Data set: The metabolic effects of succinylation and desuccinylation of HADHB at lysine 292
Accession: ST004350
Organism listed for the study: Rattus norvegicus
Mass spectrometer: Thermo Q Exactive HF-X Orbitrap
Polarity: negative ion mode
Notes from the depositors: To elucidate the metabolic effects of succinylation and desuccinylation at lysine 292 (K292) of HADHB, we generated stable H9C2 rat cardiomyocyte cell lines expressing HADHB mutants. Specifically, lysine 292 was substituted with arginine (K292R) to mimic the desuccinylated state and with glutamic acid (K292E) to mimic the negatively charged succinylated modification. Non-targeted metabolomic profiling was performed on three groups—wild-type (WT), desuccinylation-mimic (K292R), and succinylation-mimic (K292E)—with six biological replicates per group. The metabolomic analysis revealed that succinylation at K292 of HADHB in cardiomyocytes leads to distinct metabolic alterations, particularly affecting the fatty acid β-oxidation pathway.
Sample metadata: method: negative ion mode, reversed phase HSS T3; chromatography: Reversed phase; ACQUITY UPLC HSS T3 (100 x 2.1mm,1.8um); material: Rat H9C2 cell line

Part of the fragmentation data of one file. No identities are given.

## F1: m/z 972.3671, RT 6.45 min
78.9576 100 / 96.9589 6 / 96.9679 11 / 116.9269 9 / 134.0457 5 / 140.0104 9 / 152.9945 20 / 158.9253 9 / 196.0381 10 / 253.2175 21 / 255.2322 4 / 272.9581 6 / 281.2452 10 / 283.2621 34 / 284.2680 6 / 301.0051 5 / 339.0764 10 / 408.0125 5

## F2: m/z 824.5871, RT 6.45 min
59.0127 12 / 61.9876 5 / 78.9577 73 / 96.9589 5 / 96.9677 11 / 116.9283 6 / 140.0106 5 / 152.9947 25 / 224.0701 11 / 242.0796 4 / 255.2322 8 / 257.2267 5 / 281.2450 15 / 283.2619 100 / 284.2678 12 / 301.0107 8 / 301.2180 29 / 411.3059 10

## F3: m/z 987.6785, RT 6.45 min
78.9576 96 / 96.9589 2 / 96.9681 2 / 109.0646 2 / 116.9283 2 / 121.9998 3 / 140.0103 45 / 152.9943 19 / 157.1210 2 / 196.0378 59 / 267.2676 35 / 268.2748 3 / 281.2502 4 / 282.2516 2 / 283.2625 9 / 403.2563 6 / 464.3181 100 / 465.3191 16

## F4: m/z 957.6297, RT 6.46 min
78.9577 100 / 87.0074 5 / 96.9589 5 / 96.9681 6 / 116.9278 8 / 128.0331 3 / 140.0105 38 / 152.9944 21 / 196.0381 47 / 253.2174 4 / 255.2322 3 / 267.2680 30 / 281.2514 4 / 283.2628 10 / 301.0051 4 / 403.2591 6 / 464.3190 81 / 465.3176 13

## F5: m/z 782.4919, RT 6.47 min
59.0126 5 / 78.9577 59 / 87.0438 6 / 96.9679 6 / 116.9270 3 / 140.0106 4 / 152.9944 58 / 196.0383 2 / 241.0116 4 / 255.2319 100 / 256.2375 8 / 279.2319 3 / 281.2463 3 / 283.2617 9 / 301.0275 3 / 303.2309 11 / 391.2263 5 / 409.2362 4

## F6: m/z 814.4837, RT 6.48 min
59.0127 3 / 78.9577 8 / 87.0440 100 / 88.0474 2 / 146.0353 3 / 152.9941 3 / 161.0606 4 / 253.2154 3 / 255.2318 2 / 277.2171 2 / 279.2312 5 / 283.2614 5

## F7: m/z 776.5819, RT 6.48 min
59.0127 1 / 78.9580 19 / 96.9681 1 / 116.9270 1 / 152.9946 5 / 168.0427 6 / 224.0699 5 / 242.0800 2 / 253.1915 1 / 253.2171 100 / 254.2197 7 / 255.2326 2 / 281.2467 2 / 283.2620 70 / 284.2678 7 / 478.2984 4

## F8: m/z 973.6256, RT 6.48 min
78.9579 36 / 96.9683 3 / 116.9270 3 / 140.0110 10 / 152.9948 11 / 158.9251 2 / 196.0384 20 / 214.0491 5 / 253.2175 94 / 253.2434 2 / 254.2194 9 / 272.9581 1 / 281.2463 3 / 283.2624 100 / 284.2680 10 / 301.0219 2 / 450.2552 6 / 480.3045 9

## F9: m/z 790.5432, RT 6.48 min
59.0129 22 / 78.9578 100 / 96.9681 8 / 116.9274 13 / 140.0106 7 / 152.9946 28 / 168.0431 18 / 196.0384 5 / 224.0665 6 / 253.2176 37 / 255.2323 45 / 256.2375 4 / 279.2319 8 / 281.2468 12 / 283.2640 36 / 284.2680 10 / 301.0275 7 / 327.2315 10

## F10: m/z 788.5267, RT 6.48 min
59.0126 14 / 78.9576 100 / 87.0440 7 / 96.9679 12 / 116.9270 9 / 140.0106 7 / 152.9944 62 / 168.0426 10 / 196.0384 12 / 233.1173 11 / 253.2189 12 / 255.2322 10 / 265.2162 8 / 281.2468 42 / 282.2518 17 / 283.2626 81 / 284.2680 11 / 301.0163 8

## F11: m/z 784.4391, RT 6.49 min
59.0128 2 / 78.9577 10 / 87.0440 100 / 88.0473 2 / 96.9683 2 / 146.0368 2 / 152.9944 8 / 161.0603 5 / 253.2171 5 / 255.2315 7 / 256.2367 4 / 279.2309 2 / 281.2454 2 / 283.2625 2 / 303.2318 1

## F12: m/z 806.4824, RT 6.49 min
59.0128 3 / 78.9578 25 / 96.9681 3 / 152.9947 22 / 168.0428 3 / 224.0701 5 / 253.2171 6 / 255.2321 34 / 256.2370 3 / 269.2118 1 / 281.2477 2 / 283.2623 100 / 284.2678 6 / 313.2397 24 / 314.2417 2 / 327.2329 1 / 391.2250 2 / 508.3353 4
